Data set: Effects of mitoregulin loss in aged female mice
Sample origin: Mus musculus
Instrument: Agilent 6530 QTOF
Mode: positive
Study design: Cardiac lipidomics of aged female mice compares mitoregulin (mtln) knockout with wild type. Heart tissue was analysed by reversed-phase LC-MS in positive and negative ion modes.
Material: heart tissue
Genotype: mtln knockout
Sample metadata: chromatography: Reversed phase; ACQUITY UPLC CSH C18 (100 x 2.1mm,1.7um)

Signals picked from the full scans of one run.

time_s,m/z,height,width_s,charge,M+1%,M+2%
538,773.655,2.5e5,7,1,45,12
538,657.486,3.7e4,8,1,42,18
539,795.636,4.1e4,7,1,52,15
545,802.634,4.6e4,9,1,49,-
546,804.594,1.6e5,6,1,48,21
546,799.671,8.1e4,6,1,51,13
546,826.576,2.5e4,7,1,50,21
547,565.569,3.2e5,6,1,36,7
547,652.674,2.4e5,6,1,43,10
547,666.689,2.4e5,6,1,45,10
547,610.542,2.7e4,7,1,37,10
549,587.550,3.2e4,8,1,43,9
558,691.528,3.6e4,4,1,47,13
561,835.666,1.2e5,9,1,50,13
562,780.591,3.3e4,7,1,50,-
563,813.688,9.2e5,7,1,55,14
564,787.672,1.4e6,7,1,53,14
564,548.505,1.2e5,6,1,37,7
564,790.647,8.8e4,7,-,-,-
564,791.640,3.6e4,7,-,-,-
566,809.653,1.6e5,9,1,50,14
566,816.654,1.0e5,7,1,48,13
572,1212.724,4.4e4,7,1,97,60
572,1142.646,3.6e4,7,1,92,57
573,617.512,3.7e4,7,1,41,10
573,612.556,3.0e4,6,1,39,10
574,683.502,3.6e4,7,1,42,19
575,667.529,1.6e5,6,1,43,10
575,662.573,1.4e5,6,1,44,10
576,769.586,4.4e4,6,1,46,40
578,638.573,3.6e4,12,1,43,10
579,643.528,4.2e4,10,1,42,11
583,616.564,3.3e4,6,1,46,-
583,594.582,2.6e4,6,1,42,10
584,1059.649,2.1e5,6,1,71,25
586,570.445,8.2e4,6,1,39,8
590,801.687,2.3e5,7,1,48,12
590,642.581,3.3e4,7,-,-,-
590,823.668,4.1e4,6,1,51,14
600,593.599,8.1e4,6,1,40,8
600,694.720,5.8e4,6,1,50,13
600,680.704,5.5e4,6,1,48,12
600,615.581,3.0e4,6,1,40,10
605,118.122,6.9e4,311,-,-,-
615,815.703,2.5e5,7,1,49,12
615,837.683,5.2e4,6,1,52,14
622,118.086,2.7e4,82,-,-,-
626,647.462,2.3e7,9,1,53,14
630,744.592,4.2e4,6,1,49,15
632,622.614,7.3e4,6,1,43,10
633,644.596,3.7e4,6,1,46,10
635,809.486,1.7e5,6,1,52,17
657,658.612,2.5e4,6,1,41,11
664,814.674,2.4e6,6,1,60,19
664,819.628,6.3e4,9,1,55,17
664,835.601,5.6e4,11,1,57,24
679,672.627,2.8e4,6,1,49,12
680,117.146,4.0e4,181,-,-,-
694,103.131,1.6e5,181,-,-,-
698,1563.006,5.7e4,6,1,96,48
699,812.659,6.5e6,6,1,60,19
699,795.632,5.0e5,6,1,59,17
699,817.615,4.8e5,10,1,59,17
699,882.737,2.8e5,8,1,64,20
699,813.882,2.3e5,3,1,29,-
699,896.751,8.4e4,8,1,66,21
699,197.081,6.1e4,6,1,11,2
699,815.012,2.6e4,5,-,-,-
700,833.586,6.0e4,12,1,69,29
701,840.687,4.0e4,9,1,53,18
715,1515.009,4.3e5,6,1,95,47
715,1497.979,6.1e4,6,1,97,44
715,1519.965,4.4e4,6,1,90,44
716,828.687,3.4e4,6,1,58,19
717,687.677,6.0e4,6,1,49,14
718,774.782,3.8e4,7,1,54,16
718,788.797,3.2e4,6,1,52,15
726,887.690,2.7e4,4,1,67,20
728,1440.990,3.3e4,6,1,86,39
728,882.736,4.7e5,6,1,64,20
732,1467.012,1.0e6,8,1,91,46
732,1449.984,1.9e5,7,1,92,41
732,1471.969,1.8e5,6,1,87,40
733,892.742,2.7e4,11,-,-,-
733,942.757,6.4e4,8,1,65,-
734,798.678,5.5e4,6,1,57,16
735,992.772,5.0e4,6,1,73,28
739,1493.023,1.0e5,6,1,92,41
740,1517.023,1.2e5,7,1,92,43
747,923.713,3.3e4,7,1,63,21
753,968.772,4.3e4,9,1,68,-
753,868.741,9.9e4,8,1,61,18
753,892.740,3.5e4,7,1,60,-
755,918.757,1.1e5,12,1,62,-
756,1469.025,4.3e5,7,1,90,41
756,1451.996,7.1e4,7,1,92,39
756,899.712,5.4e4,7,1,56,20
756,1473.982,3.7e4,6,1,90,44
757,894.758,7.6e5,6,1,62,19
757,964.830,9.0e4,8,1,70,24
757,978.849,4.6e4,6,1,65,23
760,880.722,1.3e6,6,1,66,22
760,944.774,7.5e5,6,1,67,23
760,950.787,1.2e5,7,1,63,-
760,863.693,6.1e4,6,1,66,22
760,1495.038,4.7e4,8,1,92,46
760,1014.850,4.2e4,8,1,73,28
760,1028.865,2.8e4,8,1,72,28
761,949.729,7.3e4,8,-,-,-
762,885.677,8.1e4,7,1,62,21
765,968.774,4.7e4,6,1,67,-
765,970.787,4.5e4,9,1,59,-
765,994.789,2.8e4,6,1,70,-
769,116.144,5.1e5,181,-,-,-
769,130.159,5.7e4,181,-,-,-
770,102.128,2.1e6,181,-,-,-
772,818.721,4.6e4,9,1,58,16
773,951.737,6.8e4,6,1,64,22
773,925.724,6.4e4,8,1,61,-
773,1016.857,4.1e4,6,1,70,26
773,1030.871,2.9e4,6,1,70,27
774,946.782,3.8e5,7,1,67,23
774,1004.859,2.6e4,9,1,69,26
775,990.842,3.9e4,9,1,67,25
775,920.766,3.9e5,9,1,65,21
775,849.689,3.0e4,9,1,56,18
776,914.814,4.2e4,9,1,63,20
776,928.823,2.8e4,9,1,62,21
777,844.733,2.7e5,8,1,56,15
778,1471.036,6.6e4,9,1,96,43
779,940.823,1.0e5,5,1,66,22
779,970.776,9.9e4,5,1,72,-
779,875.705,7.5e4,6,1,60,18
779,954.844,6.4e4,12,1,65,21
779,944.758,5.9e4,6,1,65,-
779,700.623,5.7e4,6,1,45,14
779,955.839,4.2e4,6,1,32,9
779,996.795,4.1e4,8,1,73,30
780,870.757,7.7e5,12,1,61,19
780,940.833,1.0e5,12,1,66,22
780,970.786,9.8e4,7,1,73,57
780,1471.021,7.1e4,5,1,90,-
780,944.767,5.8e4,6,1,67,-
783,901.727,2.2e5,8,1,59,18
783,894.752,1.1e5,13,1,62,-
783,917.699,5.9e4,10,1,59,25
784,896.772,5.2e6,7,1,64,22
784,966.851,6.6e5,8,1,68,23
784,980.865,4.1e5,7,1,67,22
784,952.832,4.0e4,6,1,66,-
789,920.769,1.5e6,7,1,67,-
789,990.845,1.5e5,6,1,69,-
789,1004.859,9.6e4,6,1,69,-
789,925.735,8.8e4,6,1,61,-
790,946.784,1.5e6,7,1,68,25
790,1016.860,1.2e5,6,1,69,-
790,1030.875,7.9e4,6,1,69,-
791,951.740,9.7e4,9,1,64,-
792,952.742,6.2e4,6,-,-,-
792,967.712,2.6e4,9,1,70,33
794,858.752,3.6e4,8,1,58,18
794,972.797,5.8e4,12,1,69,-
797,884.767,7.9e4,8,1,60,19
799,794.720,4.7e4,6,1,52,14
800,927.739,1.2e5,9,1,62,20
801,714.616,4.2e4,6,1,53,15
801,943.710,2.9e4,9,1,67,31
802,922.784,1.6e6,7,1,66,24
802,948.799,9.9e5,7,1,71,26
802,992.861,1.6e5,6,1,69,24
802,1006.875,1.1e5,6,1,68,24
802,1018.873,8.4e4,6,1,72,26
802,953.755,6.6e4,8,1,64,22
802,1032.890,5.7e4,6,1,72,25
804,820.738,3.1e5,7,1,54,15
804,890.812,5.5e4,8,1,61,20
804,904.828,3.5e4,7,1,61,20
806,846.755,1.2e6,6,1,60,19
806,916.830,1.9e5,6,1,63,19
806,851.708,6.6e4,6,1,57,17
807,930.847,1.2e5,6,1,62,20
808,877.728,1.3e5,7,1,58,17
808,893.699,3.4e4,7,1,60,26
809,956.866,3.4e5,8,1,63,21
809,942.851,5.8e5,8,1,66,21
809,928.831,4.4e4,6,1,57,-
810,872.774,5.0e6,8,1,62,20
810,875.008,5.2e4,6,-,-,-
812,898.790,1.0e7,8,1,65,23
812,900.021,4.0e5,6,-,-,-
812,954.850,7.4e4,7,1,67,-
812,901.170,5.1e4,6,-,-,-
814,968.868,9.1e5,9,1,72,25
814,982.883,5.2e5,9,1,69,22
814,903.747,1.9e5,11,1,59,17
814,919.716,4.4e4,10,1,61,27
816,896.771,3.7e5,7,1,62,-
816,980.861,3.4e4,10,1,66,-
816,966.846,3.4e4,6,1,69,-
816,922.786,1.6e6,7,1,67,-
